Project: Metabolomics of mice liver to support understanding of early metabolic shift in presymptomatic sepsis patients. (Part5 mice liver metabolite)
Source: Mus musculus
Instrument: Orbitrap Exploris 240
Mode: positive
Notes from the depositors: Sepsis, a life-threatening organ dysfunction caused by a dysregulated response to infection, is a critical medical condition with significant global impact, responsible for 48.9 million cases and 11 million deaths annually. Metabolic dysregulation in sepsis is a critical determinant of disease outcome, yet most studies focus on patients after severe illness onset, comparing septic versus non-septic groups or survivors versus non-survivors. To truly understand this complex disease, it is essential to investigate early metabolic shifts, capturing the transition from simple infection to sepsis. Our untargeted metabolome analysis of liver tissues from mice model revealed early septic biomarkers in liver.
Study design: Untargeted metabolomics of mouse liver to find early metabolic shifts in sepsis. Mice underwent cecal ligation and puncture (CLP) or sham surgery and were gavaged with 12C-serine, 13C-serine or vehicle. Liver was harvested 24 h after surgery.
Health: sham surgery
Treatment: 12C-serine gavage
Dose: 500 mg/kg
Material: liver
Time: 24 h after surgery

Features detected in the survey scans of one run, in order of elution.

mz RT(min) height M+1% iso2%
307.144 0.91 3.7e5 - -
204.220 0.91 3.5e5 12 -
112.112 0.91 3.3e5 - -
172.992 0.91 1.9e5 - -
297.115 0.91 1.8e5 - -
449.078 0.91 1.7e5 - -
118.966 0.91 1.7e5 - -
259.143 0.91 1.2e5 - -
72.081 0.95 9.9e5 4 -
84.044 0.95 2.8e5 - -
75.092 0.95 2.6e5 - -
208.087 0.96 3.4e5 - -
248.090 0.96 2.6e5 - -
147.163 0.96 1.7e5 - -
210.085 0.96 1.4e5 - -
118.086 0.98 8.0e5 - -
101.008 1.01 6.3e5 12 15
130.965 1.01 3.5e5 - -
232.999 1.01 1.7e5 - -
119.019 1.02 1.3e6 14 15
86.993 1.02 6.4e5 12 15
105.003 1.02 5.9e5 14 13
132.998 1.02 4.6e5 3 24
216.951 1.02 3.8e5 - -
218.984 1.02 3.3e5 26 -
148.976 1.02 3.2e5 - -
102.970 1.02 2.4e5 - -
232.923 1.02 2.3e5 19 16
234.961 1.02 2.0e5 - -
248.900 1.02 2.0e5 - -
151.009 1.02 1.7e5 - -
116.986 1.02 1.7e5 - -
249.949 1.02 1.6e5 15 21
114.988 1.02 1.6e5 - -
68.982 1.02 1.5e5 - -
125.953 1.02 1.4e5 - -
147.014 1.02 1.4e5 - -
137.029 1.02 1.4e5 - -
257.944 1.02 1.3e5 - -
89.964 1.04 5.7e5 - -
115.087 1.05 8.7e5 6 -
70.065 1.05 4.6e5 - -
155.079 1.07 3.8e5 - -
258.899 1.08 1.2e6 - -
298.187 1.08 1.2e6 12 -
169.095 1.08 8.7e5 - -
171.053 1.08 8.1e5 - -
276.871 1.08 4.6e5 - -
90.977 1.08 3.0e5 - -
84.081 1.08 2.7e5 - -
142.948 1.08 2.5e5 - -
268.855 1.08 2.3e5 - -
185.069 1.09 1.1e6 - -
174.896 1.09 1.1e6 - -
180.904 1.09 1.1e6 - -
124.923 1.09 8.7e5 - -
214.850 1.09 5.2e5 - -
158.922 1.09 3.8e5 - -
198.876 1.09 3.3e5 - -
156.042 1.09 3.2e5 - -
298.993 1.09 3.1e5 - -
120.966 1.09 2.2e5 - -
283.019 1.09 1.8e5 - -
176.894 1.09 1.6e5 - -
102.055 1.09 1.4e5 - -
86.909 1.09 1.3e5 - -
177.123 1.10 2.1e5 - -
243.109 1.11 5.7e5 - -
303.214 1.11 2.3e5 - -
243.026 1.11 2.3e5 - -
261.156 1.11 2.2e5 - -
234.145 1.11 1.9e5 - -
261.037 1.11 1.6e5 - -
204.134 1.11 1.5e5 - -
98.984 1.11 1.5e5 - -
142.026 1.11 1.4e5 - -
170.092 1.12 1.4e6 - -
189.160 1.12 1.3e6 - -
213.098 1.12 8.2e5 - -
161.128 1.12 5.7e5 - -
111.075 1.12 5.3e5 - -
191.139 1.12 3.2e5 - -
198.097 1.12 2.3e5 - -
74.024 1.12 2.2e5 - -
83.060 1.12 2.1e5 - -
309.166 1.12 1.3e5 - -
108.011 1.13 8.4e5 - -
163.978 1.13 7.5e5 - -
275.171 1.13 6.5e5 - -
148.004 1.13 6.4e5 - -
196.968 1.13 4.8e5 - -
157.074 1.13 3.9e5 - -
95.060 1.13 3.3e5 - -
116.034 1.13 2.8e5 - -
127.021 1.13 2.1e5 - -
262.140 1.13 2.0e5 - -
87.055 1.13 2.0e5 - -
375.066 1.13 1.4e5 - -
222.029 1.15 1.2e6 8 -
86.096 1.15 9.2e5 - -
367.139 1.15 5.3e5 - -
206.055 1.15 4.2e5 - -
125.000 1.15 3.8e5 - -
461.978 1.15 2.2e5 - -
283.998 1.15 1.3e5 - -
216.063 1.16 6.2e5 - -
175.144 1.16 5.0e5 - -
290.100 1.16 2.2e5 - -
220.093 1.16 1.9e5 - -
198.053 1.16 1.9e5 - -
189.980 1.17 4.6e5 - -
248.160 1.17 3.4e5 - -
163.071 1.17 2.1e5 - -
172.992 1.17 1.4e5 - -
170.058 1.18 4.0e5 - -
148.074 1.18 1.9e5 - -
74.060 1.19 1.2e6 - -
560.079 1.19 7.7e5 20 -
194.058 1.19 7.6e5 - -
101.071 1.19 6.5e5 - -
185.032 1.19 4.9e5 - -
250.122 1.19 3.8e5 - -
104.106 1.19 2.0e5 - -
290.087 1.19 1.2e5 - -
227.114 1.20 1.3e6 10 -
169.058 1.20 3.9e5 - -
121.099 1.20 2.8e5 - -
221.077 1.20 1.9e5 - -
151.048 1.20 1.4e5 - -
432.222 1.21 5.4e5 - -
257.125 1.21 4.2e5 - -
176.116 1.21 3.7e5 - -
177.087 1.21 3.6e5 - -
247.058 1.21 3.2e5 - -
431.088 1.21 3.2e5 - -
332.193 1.21 3.1e5 - -
357.027 1.21 1.6e5 - -
153.092 1.22 1.1e6 - -
358.035 1.22 5.1e5 - -
446.159 1.22 5.0e5 - -
158.092 1.22 4.9e5 - -
116.071 1.22 4.6e5 - -
204.098 1.22 3.8e5 - -
284.107 1.22 3.5e5 - -
154.134 1.22 3.5e5 - -
284.135 1.22 3.2e5 - -
109.028 1.22 3.0e5 - -
132.065 1.22 2.7e5 - -
140.143 1.22 2.5e5 - -
305.182 1.22 2.2e5 - -
135.081 1.22 2.2e5 - -
414.045 1.22 1.7e5 - -
187.071 1.22 1.5e5 - -
279.000 1.22 1.4e5 - -
178.107 1.22 1.3e5 - -
276.155 1.23 1.2e6 12 -
127.039 1.23 1.2e6 - -
162.076 1.23 9.7e5 - -
216.098 1.23 9.6e5 - -
97.028 1.23 7.7e5 - -
415.053 1.23 7.0e5 - -
217.082 1.23 6.8e5 - -
355.032 1.23 6.7e5 - -
407.076 1.23 5.2e5 - -
382.043 1.23 3.9e5 - -
295.011 1.23 3.8e5 - -
124.087 1.23 3.3e5 - -
243.109 1.23 3.2e5 - -
294.148 1.23 3.0e5 - -
69.033 1.23 2.9e5 - -
275.171 1.23 2.9e5 - -
144.065 1.23 2.8e5 - -
244.093 1.23 2.7e5 - -
405.050 1.23 2.5e5 - -
294.003 1.23 2.5e5 - -
180.621 1.23 1.8e5 - -
247.985 1.23 1.5e5 - -
360.235 1.23 1.5e5 - -
207.097 1.24 9.0e5 - -
160.097 1.24 7.2e5 - -
451.030 1.24 2.6e5 - -
99.044 1.24 1.9e5 - -
175.058 1.25 1.0e6 - -
161.128 1.25 3.8e5 - -
74.096 1.25 3.0e5 - -
162.112 1.25 2.7e5 - -
144.102 1.25 2.7e5 - -
263.074 1.25 1.8e5 - -
153.076 1.25 1.8e5 - -
135.065 1.25 1.5e5 - -
233.063 1.27 1.2e6 8 -
249.037 1.27 4.9e5 - -
289.162 1.27 3.8e5 - -
122.027 1.27 3.0e5 - -
140.068 1.27 2.1e5 - -
249.072 1.27 1.5e5 - -
237.181 1.28 3.9e5 - -
156.042 1.28 2.1e5 - -
205.082 1.28 1.9e5 - -
119.084 1.29 4.0e5 - -
